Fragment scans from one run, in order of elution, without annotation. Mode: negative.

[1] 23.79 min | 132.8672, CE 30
54.9464 : 26
55.0374 : 32
119.9128 : 33
132.8671 : 1000

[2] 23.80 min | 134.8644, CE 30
109.6143 : 34
112.8267 : 37
134.8645 : 1000

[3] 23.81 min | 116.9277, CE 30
90.9326 : 39
91.8761 : 35
99.9258 : 249
116.9278 : 1000

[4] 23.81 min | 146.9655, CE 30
61.9881 : 1000
68.9958 : 100
71.0511 : 68
87.9251 : 68
102.9484 : 91

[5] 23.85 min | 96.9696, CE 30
78.9591 : 1000
96.9696 : 88

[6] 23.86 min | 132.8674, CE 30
54.2648 : 34
85.8195 : 38
86.0568 : 33
90.2414 : 35
126.9544 : 41
127.3512 : 37
132.8674 : 1000

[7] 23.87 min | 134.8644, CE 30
53.6576 : 33
75.3062 : 35
78.8551 : 32
122.0910 : 31
134.8645 : 1000

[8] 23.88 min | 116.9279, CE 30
50.5565 : 33
59.5688 : 32
99.9256 : 279
116.9276 : 1000

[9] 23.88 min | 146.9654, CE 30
61.9881 : 1000
68.9959 : 104
87.9253 : 95
90.9331 : 71
93.0485 : 78
141.8952 : 86

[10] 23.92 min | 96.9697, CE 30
78.9591 : 1000
96.9697 : 109

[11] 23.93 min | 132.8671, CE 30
74.6337 : 37
77.5381 : 36
87.4782 : 37
108.2920 : 33
132.8672 : 1000

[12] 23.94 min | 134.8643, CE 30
50.1324 : 32
78.1703 : 32
134.8645 : 1000

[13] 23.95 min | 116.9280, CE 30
55.5807 : 37
82.1803 : 40
99.9260 : 234
116.9279 : 1000

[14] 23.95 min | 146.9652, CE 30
57.0213 : 66
61.9881 : 1000
65.9346 : 82
102.9486 : 133

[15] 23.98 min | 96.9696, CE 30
78.9591 : 1000
96.9697 : 91

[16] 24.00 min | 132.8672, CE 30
63.7715 : 34
91.9592 : 33
105.4723 : 41
132.8670 : 1000

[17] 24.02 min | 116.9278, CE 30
64.9051 : 31
83.0568 : 34
99.9257 : 196
116.9277 : 1000

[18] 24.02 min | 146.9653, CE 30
60.9475 : 55
61.9883 : 1000
68.9958 : 91
102.9487 : 115
125.1347 : 67

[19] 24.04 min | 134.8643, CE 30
51.4075 : 33
56.3463 : 34
60.9586 : 35
100.0552 : 36
134.8647 : 1000

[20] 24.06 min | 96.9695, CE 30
78.9591 : 1000
96.9696 : 110

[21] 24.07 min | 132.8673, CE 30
50.6842 : 35
77.0712 : 40
132.8670 : 1000

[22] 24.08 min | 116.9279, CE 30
94.0543 : 42
99.9260 : 286
104.1165 : 34
116.9279 : 1000

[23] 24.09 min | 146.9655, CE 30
61.9882 : 1000
102.0938 : 78
102.9487 : 89
115.8874 : 75

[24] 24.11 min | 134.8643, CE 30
54.5637 : 33
104.5025 : 41
134.8648 : 1000

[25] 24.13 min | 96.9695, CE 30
78.9591 : 1000
96.9697 : 88

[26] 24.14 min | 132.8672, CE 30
51.5393 : 34
57.1567 : 37
74.5984 : 39
77.4450 : 37
83.0040 : 38
89.0910 : 35
132.8671 : 1000

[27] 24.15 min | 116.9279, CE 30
56.8607 : 34
70.7204 : 41
73.4918 : 32
97.8348 : 34
97.9476 : 33
99.9258 : 252
116.9278 : 1000

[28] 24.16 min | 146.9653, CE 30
61.9264 : 72
61.9881 : 1000
68.9961 : 71

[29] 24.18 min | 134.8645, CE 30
57.2221 : 35
65.2515 : 37
89.8046 : 36
134.8648 : 1000

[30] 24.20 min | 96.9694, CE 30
78.9591 : 1000
96.9698 : 109

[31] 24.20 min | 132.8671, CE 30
53.7180 : 45
88.3723 : 38
119.0967 : 38
132.8673 : 1000

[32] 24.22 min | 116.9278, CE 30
52.7131 : 32
53.8408 : 32
80.5984 : 40
99.9259 : 289
104.7167 : 33
116.9279 : 1000

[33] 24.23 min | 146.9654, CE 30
56.9050 : 72
61.9881 : 1000
102.9487 : 129
121.9853 : 83

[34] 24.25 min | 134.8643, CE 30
53.3705 : 31
56.2832 : 28
134.8646 : 1000

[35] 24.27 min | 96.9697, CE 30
78.9591 : 1000
96.9698 : 100

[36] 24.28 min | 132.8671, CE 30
58.0912 : 37
71.8875 : 33
92.9896 : 37
99.6864 : 42
103.7773 : 33
132.8672 : 1000

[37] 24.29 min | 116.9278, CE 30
99.9259 : 242
116.9277 : 1000

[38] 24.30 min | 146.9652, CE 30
61.9882 : 1000
67.8836 : 65
68.9957 : 83
102.9488 : 95

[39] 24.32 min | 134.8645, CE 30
63.9758 : 31
93.0039 : 36
134.8647 : 1000

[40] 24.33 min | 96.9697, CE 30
78.9591 : 1000
96.9696 : 100

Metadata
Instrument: Thermo Q Exactive HF hybrid Orbitrap
Study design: HEK293T cells transfected with GFP or SCCPDH-Myc were treated with DMSO or the CF corrector VX-445 to probe the off-target SCCPDH. Untargeted metabolomics tests whether SCCPDH overexpression alters amino acid metabolism and whether VX-445 gives opposite changes.
Run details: run type: pooled QC; chromatography: HILIC; XBridge BEH Amide (100 x 2.1mm,2.5um); material: HEK cells
Title: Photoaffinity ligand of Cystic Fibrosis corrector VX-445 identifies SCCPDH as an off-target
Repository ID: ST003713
